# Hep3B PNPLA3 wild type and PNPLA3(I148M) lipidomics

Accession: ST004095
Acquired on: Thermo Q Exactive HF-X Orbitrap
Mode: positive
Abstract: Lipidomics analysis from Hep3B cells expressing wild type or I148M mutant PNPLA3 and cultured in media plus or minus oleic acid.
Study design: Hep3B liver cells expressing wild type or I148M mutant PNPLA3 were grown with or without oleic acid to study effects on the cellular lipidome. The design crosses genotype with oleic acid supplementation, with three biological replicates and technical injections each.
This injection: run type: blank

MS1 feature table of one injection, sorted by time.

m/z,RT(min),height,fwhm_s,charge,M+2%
385.329,17.75,2.0e5,18,-,-
234.206,17.75,1.9e5,17,-,-
697.647,17.75,1.5e5,17,-,-
226.159,17.75,1.5e5,18,-,-
1743.255,17.77,3.5e5,18,-,-
645.628,17.77,2.6e5,19,-,-
420.318,17.77,2.3e5,19,-,-
675.658,17.77,2.0e5,13,-,-
660.516,17.77,1.4e5,8,-,-
415.211,17.78,1.9e5,18,-,-
759.716,17.78,1.6e5,17,-,-
732.660,17.78,1.5e5,13,-,-
1685.288,17.78,1.4e5,4,-,-
834.614,17.80,2.5e5,20,-,-
1682.290,17.80,2.4e5,8,1,66
297.242,17.80,2.2e5,20,-,-
393.297,17.80,1.9e5,18,-,-
413.266,17.80,1.8e5,18,-,-
303.180,17.80,1.5e5,16,-,-
641.596,17.80,1.5e5,18,-,-
517.256,17.81,2.8e5,20,-,-
443.183,17.81,2.4e5,20,-,-
1595.236,17.81,1.8e5,5,-,-
233.078,17.81,1.6e5,19,-,-
269.247,17.81,1.6e5,19,-,-
1805.219,17.81,1.6e5,18,-,-
313.143,17.83,4.2e5,20,-,-
679.637,17.83,3.9e5,21,-,-
294.939,17.83,2.2e5,20,-,-
661.660,17.83,1.8e5,16,-,-
286.237,17.83,1.7e5,19,-,-
302.269,17.83,1.6e5,18,-,-
212.143,17.83,1.5e5,18,-,-
774.708,17.84,3.0e5,19,-,-
834.239,17.84,2.2e5,19,-,-
1590.238,17.84,1.6e5,6,-,-
239.149,17.87,6.7e5,18,-,-
215.125,17.87,4.8e5,22,-,-
301.336,17.89,5.4e5,4,-,-
744.698,17.89,4.4e5,23,-,-
735.628,17.89,4.0e5,11,-,-
965.862,17.89,3.8e5,6,-,-
681.595,17.89,3.7e5,41,-,-
302.791,17.90,7.9e5,4,-,-
1217.347,17.90,7.8e5,4,-,-
716.551,17.90,7.5e5,46,-,-
301.078,17.90,7.0e5,5,-,-
301.328,17.90,6.9e5,4,-,-
1741.254,17.90,6.6e5,6,-,-
300.587,17.90,6.5e5,5,-,-
300.828,17.90,6.4e5,5,-,-
1268.360,17.90,6.3e5,5,-,-
275.277,17.90,6.3e5,16,-,-
204.098,17.90,6.3e5,71,-,-
1591.239,17.90,6.1e5,11,1,-
667.661,17.90,5.7e5,8,-,-
1194.180,17.90,5.4e5,4,-,-
513.419,17.90,5.4e5,8,-,-
559.518,17.90,4.9e5,23,-,-
727.669,17.90,4.7e5,32,-,-
670.632,17.90,4.6e5,28,-,-
330.263,17.90,4.5e5,14,-,-
288.922,17.90,4.5e5,60,-,-
1803.220,17.90,4.4e5,16,-,-
231.093,17.90,4.4e5,12,-,-
273.167,17.90,4.4e5,7,-,-
804.603,17.90,4.2e5,8,-,-
497.424,17.90,3.6e5,33,-,-
230.124,17.92,6.7e5,53,-,-
301.087,17.92,5.8e5,4,-,-
747.566,17.92,5.4e5,19,-,-
1801.221,17.92,5.1e5,6,-,-
629.502,17.92,4.7e5,11,-,-
350.326,17.92,4.2e5,42,-,-
380.336,17.92,4.2e5,8,-,-
830.770,17.92,3.7e5,29,-,-
1029.924,17.92,3.6e5,29,-,-
220.934,17.92,2.8e5,41,-,-
283.175,17.93,4.3e5,8,-,-
1469.433,17.96,6.9e5,4,-,-
1471.434,17.96,5.6e5,4,-,-
261.131,17.96,2.2e5,16,-,-
607.391,17.96,1.7e5,15,-,-
601.471,17.98,3.4e5,18,-,-
1680.289,17.98,1.6e5,15,-,-
591.608,17.98,1.5e5,9,-,-
587.549,17.99,3.1e5,17,-,-
1684.288,17.99,2.9e5,15,-,-
1745.254,17.99,2.9e5,9,1,-
689.637,17.99,2.4e5,15,-,-
244.190,17.99,1.9e5,16,-,-
680.638,17.99,1.7e5,15,-,-
1013.929,17.99,1.6e5,7,-,-
298.274,17.99,1.6e5,15,-,-
201.607,18.01,7.0e5,5,3,-
201.496,18.01,5.2e5,5,-,-
732.617,18.01,3.4e5,5,1,-
201.384,18.01,3.0e5,4,-,-
420.332,18.01,3.0e5,16,-,-
201.613,18.01,2.9e5,5,3,-
201.724,18.01,2.7e5,5,-,-
1857.526,18.01,2.5e5,4,-,-
1855.524,18.01,2.5e5,5,-,-
1590.238,18.01,2.0e5,6,-,-
1295.164,18.01,1.7e5,5,-,-
384.295,18.01,1.7e5,15,-,-
469.393,18.01,1.7e5,15,-,-
1835.424,18.01,1.6e5,4,-,-
648.629,18.01,1.5e5,14,-,-
697.647,18.01,1.5e5,15,-,-
835.239,18.01,1.4e5,12,-,-
201.718,18.02,6.3e5,5,3,-
201.829,18.02,5.5e5,5,-,-
665.460,18.02,2.2e5,17,-,-
249.155,18.02,1.8e5,15,-,-
609.603,18.02,1.5e5,9,-,-
721.579,18.04,4.7e5,7,1,-
1594.235,18.04,2.8e5,9,-,-
590.606,18.04,2.0e5,15,-,-
1312.188,18.05,2.2e5,8,-,-
500.379,18.05,1.8e5,15,-,-
1294.162,18.05,1.6e5,7,-,-
402.336,18.05,1.5e5,15,-,-
1006.859,18.07,4.0e5,37,-,-
1560.463,18.07,1.8e5,4,-,-
1575.408,18.08,6.7e5,4,1,105
1574.408,18.08,4.2e5,5,-,-
371.315,18.10,1.7e5,16,-,-
335.125,18.11,1.5e5,10,-,-
227.200,18.11,1.5e5,15,-,-
420.318,18.13,2.4e5,16,-,-
834.239,18.13,1.9e5,15,-,-
675.623,18.13,1.8e5,7,-,-
1530.272,18.13,1.6e5,10,-,-
1013.939,18.14,3.0e5,5,-,-
517.256,18.14,2.6e5,16,-,-
664.643,18.14,2.6e5,15,-,-
1039.948,18.14,2.2e5,4,-,-
645.663,18.14,2.2e5,16,1,-
975.943,18.14,1.9e5,6,-,-
302.269,18.14,1.8e5,15,-,-
230.175,18.14,1.7e5,15,-,-
313.273,18.14,1.6e5,15,-,-
352.245,18.16,5.3e5,36,1,-
438.227,18.16,2.3e5,15,-,-
759.222,18.16,2.0e5,14,-,-
701.547,18.16,2.0e5,10,-,-
202.180,18.16,1.9e5,16,-,-
743.678,18.17,2.6e5,15,-,-
276.119,18.17,2.6e5,17,-,-
393.297,18.17,1.8e5,14,-,-
512.301,18.19,3.9e5,17,-,-
213.110,18.19,2.2e5,15,-,-
409.371,18.19,1.7e5,7,-,-
233.078,18.19,1.5e5,15,-,-
796.702,18.20,5.8e5,5,-,-
215.125,18.20,3.3e5,17,-,-
604.384,18.20,2.4e5,16,-,-
350.266,18.20,2.2e5,15,-,-
1532.271,18.20,2.2e5,15,-,-
439.382,18.20,2.2e5,15,-,-
545.540,18.20,1.9e5,15,-,-
1834.302,18.20,1.7e5,9,-,-
563.533,18.22,4.0e5,19,-,-
679.637,18.22,3.9e5,17,-,-
791.591,18.23,3.7e5,7,-,-
661.605,18.23,3.2e5,6,-,-
319.343,18.25,5.8e5,5,-,-
319.593,18.25,5.3e5,5,-,-
1682.284,18.25,5.2e5,8,1,-
319.082,18.25,5.0e5,5,-,-
209.947,18.25,5.0e5,5,-,-
1913.525,18.25,4.6e5,5,-,-
319.833,18.25,4.5e5,4,-,-
592.567,18.25,4.3e5,6,-,-
834.612,18.25,4.0e5,8,-,-
661.661,18.25,3.9e5,13,-,-
1327.364,18.25,3.8e5,5,-,-
716.629,18.25,3.7e5,23,-,-
314.324,18.25,3.5e5,9,-,-
1531.274,18.25,3.5e5,7,-,-
228.196,18.25,3.4e5,35,-,-
1892.273,18.25,3.1e5,11,-,-
384.347,18.25,2.7e5,36,-,-
1297.283,18.26,7.0e5,5,-,-
319.091,18.26,6.2e5,5,-,-
209.831,18.26,6.1e5,5,-,-
302.790,18.26,6.0e5,5,-,-
319.582,18.26,5.8e5,5,-,-
209.942,18.26,5.8e5,5,-,-
319.332,18.26,5.7e5,5,-,-
1328.364,18.26,5.1e5,5,-,-
302.305,18.26,5.0e5,21,-,-
210.053,18.26,5.0e5,5,-,-
730.683,18.26,4.8e5,13,-,-
319.841,18.26,4.7e5,4,-,-
700.637,18.26,4.5e5,7,-,-
776.573,18.26,4.2e5,61,-,-
209.836,18.26,4.2e5,5,-,-
645.629,18.26,4.0e5,13,-,-
442.337,18.26,3.9e5,9,-,-
209.720,18.26,3.8e5,4,-,-
287.080,18.26,3.6e5,7,-,-
673.529,18.26,3.3e5,26,-,-
210.058,18.26,3.3e5,4,-,-
364.342,18.26,2.9e5,16,-,-
589.604,18.28,7.2e5,90,-,-
761.696,18.28,4.8e5,39,-,-
638.628,18.28,3.9e5,7,-,-
567.573,18.28,3.5e5,11,-,-
649.660,18.28,3.5e5,10,-,-
452.322,18.28,2.4e5,35,-,-
1012.922,18.31,2.7e5,15,-,-
800.723,18.32,2.1e5,14,-,-
1002.908,18.32,1.5e5,13,-,-
1684.287,18.34,1.8e5,8,-,-
313.273,18.34,1.6e5,13,-,-
273.185,18.36,2.9e5,15,-,-
551.240,18.36,2.3e5,14,-,-
733.550,18.36,1.9e5,13,-,-
1681.288,18.36,1.8e5,12,-,-
418.331,18.36,1.6e5,11,-,-
709.612,18.36,1.5e5,6,-,-
420.347,18.36,1.5e5,13,-,-
1648.426,18.37,3.5e5,5,1,-
276.119,18.37,2.5e5,15,-,-
774.707,18.37,2.3e5,14,-,-
701.547,18.37,2.0e5,5,-,-
425.214,18.37,2.0e5,14,-,-
739.703,18.37,1.9e5,12,1,-
302.269,18.37,1.8e5,14,-,-
732.660,18.37,1.8e5,11,-,-
402.336,18.37,1.5e5,13,-,-
520.333,18.37,1.5e5,12,-,-
1246.161,18.37,1.4e5,9,-,-
564.535,18.37,1.4e5,9,-,-
712.644,18.39,4.0e5,7,-,-
738.660,18.39,3.9e5,5,1,-
594.600,18.39,2.8e5,15,-,-
344.228,18.39,2.6e5,14,-,-
318.300,18.39,1.9e5,15,-,-
213.087,18.39,1.8e5,14,-,-
228.232,18.39,1.6e5,12,-,-
535.502,18.39,1.6e5,13,-,-
726.658,18.39,1.6e5,11,-,-
572.464,18.39,1.4e5,11,-,-
443.183,18.40,2.2e5,14,-,-
814.775,18.40,1.8e5,11,-,-
539.311,18.40,1.6e5,11,-,-
804.604,18.41,2.1e5,14,-,-
277.216,18.41,1.4e5,14,-,-
591.565,18.43,3.7e5,46,-,-
743.677,18.43,2.4e5,14,-,-
664.643,18.43,2.0e5,13,-,-
206.102,18.43,1.5e5,11,-,-
285.131,18.45,2.3e5,15,-,-
689.524,18.45,2.1e5,14,-,-
303.180,18.45,1.7e5,12,-,-
539.542,18.45,1.6e5,13,-,-
217.944,18.48,3.3e5,4,-,-
832.240,18.48,2.4e5,12,-,-
736.542,18.48,1.8e5,12,-,-
906.258,18.48,1.6e5,12,-,-
1987.548,18.49,5.2e5,5,-,-
218.166,18.49,4.7e5,5,-,-
218.055,18.49,4.4e5,5,3,-
218.277,18.49,4.0e5,5,-,-
218.173,18.49,1.8e5,4,-,-
279.232,18.51,1.6e5,13,-,-
1832.305,18.51,1.4e5,12,-,-
213.110,18.52,2.0e5,14,-,-
728.673,18.52,1.7e5,14,-,-
232.154,18.52,1.6e5,13,-,-
335.220,18.52,1.4e5,7,-,-
723.510,18.55,7.1e5,449,1,-
1266.131,18.55,5.6e5,29,-,-
249.154,18.55,2.8e5,22,-,-
302.791,18.57,6.8e5,4,-,-
1338.929,18.57,6.8e5,4,-,-
986.882,18.57,6.1e5,60,-,-
338.086,18.57,5.3e5,5,-,-
205.075,18.57,5.1e5,23,-,-
441.297,18.57,4.6e5,24,-,-
747.565,18.57,4.3e5,58,-,-
563.533,18.57,4.2e5,9,-,-
736.506,18.57,3.4e5,50,-,-
356.909,18.57,3.2e5,8,-,-
262.237,18.57,3.1e5,7,-,-
439.382,18.57,2.9e5,27,-,-
212.143,18.57,2.9e5,8,-,-
684.660,18.57,2.8e5,7,-,-
1335.977,18.58,7.2e5,4,1,-
337.597,18.58,5.8e5,4,-,-
337.586,18.58,5.3e5,4,-,-
337.847,18.58,5.2e5,4,-,-
337.837,18.58,5.1e5,5,-,-
617.634,18.58,5.1e5,49,-,-
338.098,18.58,4.9e5,4,-,-
688.634,18.58,4.7e5,397,-,-
420.332,18.58,4.6e5,11,-,-
699.636,18.58,4.3e5,7,-,-
517.256,18.58,4.3e5,49,-,-
283.174,18.58,4.1e5,7,-,-
300.201,18.58,3.9e5,18,-,-
384.295,18.58,3.5e5,7,-,-
981.859,18.58,3.5e5,8,-,-
687.660,18.58,3.1e5,12,-,-
693.687,18.58,2.8e5,7,-,-
230.248,18.58,2.7e5,26,-,-
244.154,18.58,2.7e5,7,-,-
1402.382,18.60,8.0e5,4,1,-
483.408,18.60,5.4e5,21,-,-
760.578,18.60,4.1e5,151,1,-
1029.924,18.60,3.4e5,40,-,-
298.274,18.60,2.9e5,7,-,-
705.634,18.60,2.7e5,8,-,-
708.609,18.61,6.3e5,43,-,-
288.922,18.61,4.3e5,40,-,-
559.517,18.63,2.0e5,42,-,-
1723.446,18.64,4.5e5,3,1,107
730.683,18.64,3.2e5,14,-,-
565.539,18.64,1.5e5,10,-,-
740.711,18.67,1.8e5,11,-,-
701.547,18.67,1.8e5,11,-,-
604.384,18.69,2.0e5,13,-,-
591.608,18.69,1.5e5,11,-,-
788.895,18.70,2.4e5,5,-,-
239.164,18.70,1.7e5,14,-,-
328.284,18.72,1.6e5,12,-,-
341.305,18.73,1.9e5,12,-,-
717.722,18.73,1.5e5,9,-,-
739.702,18.75,1.8e5,13,-,-
917.798,18.75,1.4e5,5,-,-
327.078,18.76,1.6e5,12,-,-
1691.489,18.78,3.1e5,4,1,-
701.690,18.78,1.7e5,7,-,-
338.267,18.78,1.6e5,13,-,-
890.781,18.78,1.5e5,7,1,-
539.312,18.78,1.4e5,12,-,-
443.183,18.79,2.1e5,14,-,-
778.691,18.79,1.8e5,6,-,-
676.661,18.79,1.5e5,11,-,-
878.641,18.81,1.7e5,12,-,-
577.573,18.81,1.5e5,13,-,-
594.600,18.82,2.8e5,51,-,-
202.180,18.82,2.3e5,13,-,-
309.227,18.82,1.9e5,18,-,-
745.698,18.84,4.1e5,11,-,-
232.154,18.84,2.7e5,86,-,-
244.085,18.84,2.0e5,47,-,-
335.125,18.84,1.6e5,24,-,-
283.226,18.84,1.6e5,46,-,-
1465.417,18.85,7.4e5,4,-,-
214.218,18.85,7.1e5,4,-,-
1481.438,18.85,6.3e5,4,1,-
1409.795,18.85,5.3e5,4,-,-
1410.774,18.85,5.2e5,4,1,-
1476.402,18.85,5.2e5,4,1,-
336.310,18.85,4.5e5,12,-,-
689.523,18.85,4.1e5,6,-,-
1504.432,18.85,3.5e5,4,1,74
661.662,18.85,3.5e5,56,-,-
356.341,18.85,3.4e5,4,-,-
1490.416,18.85,3.2e5,4,1,-
728.672,18.85,3.1e5,13,-,-
1284.160,18.85,2.7e5,60,-,-
620.597,18.85,2.4e5,26,-,-
220.934,18.85,2.4e5,53,-,-
1439.408,18.85,2.4e5,4,-,-
940.852,18.85,2.2e5,9,-,-
356.102,18.85,2.0e5,4,-,-
679.574,18.85,2.0e5,60,-,-
251.200,18.85,1.8e5,33,-,-
208.039,18.85,1.6e5,24,-,-
1441.255,18.87,5.7e5,4,1,-
1445.319,18.87,5.3e5,4,1,-
948.915,18.87,3.6e5,19,-,-
388.254,18.87,3.5e5,42,-,-
1479.398,18.87,3.3e5,4,-,-
717.555,18.87,2.8e5,52,-,-
356.591,18.87,2.8e5,4,-,-
228.232,18.87,2.8e5,17,-,-
804.604,18.87,2.6e5,28,-,-
230.175,18.87,2.5e5,13,-,-
848.630,18.87,2.4e5,8,-,-
717.670,18.87,2.3e5,14,-,-
587.587,18.87,2.1e5,30,-,-
251.185,18.87,2.1e5,21,-,-
291.253,18.87,1.9e5,42,-,-
213.004,18.87,1.8e5,16,-,-
533.542,18.87,1.8e5,5,-,-
316.284,18.87,1.6e5,26,-,-
290.269,18.88,7.9e5,220,-,-
214.213,18.88,6.4e5,6,-,-
739.571,18.88,5.1e5,98,-,-
647.625,18.88,4.6e5,64,-,-
1799.465,18.88,4.3e5,4,-,-
497.424,18.88,3.4e5,50,-,-
590.606,18.88,3.0e5,24,-,-
424.896,18.88,2.2e5,22,-,-
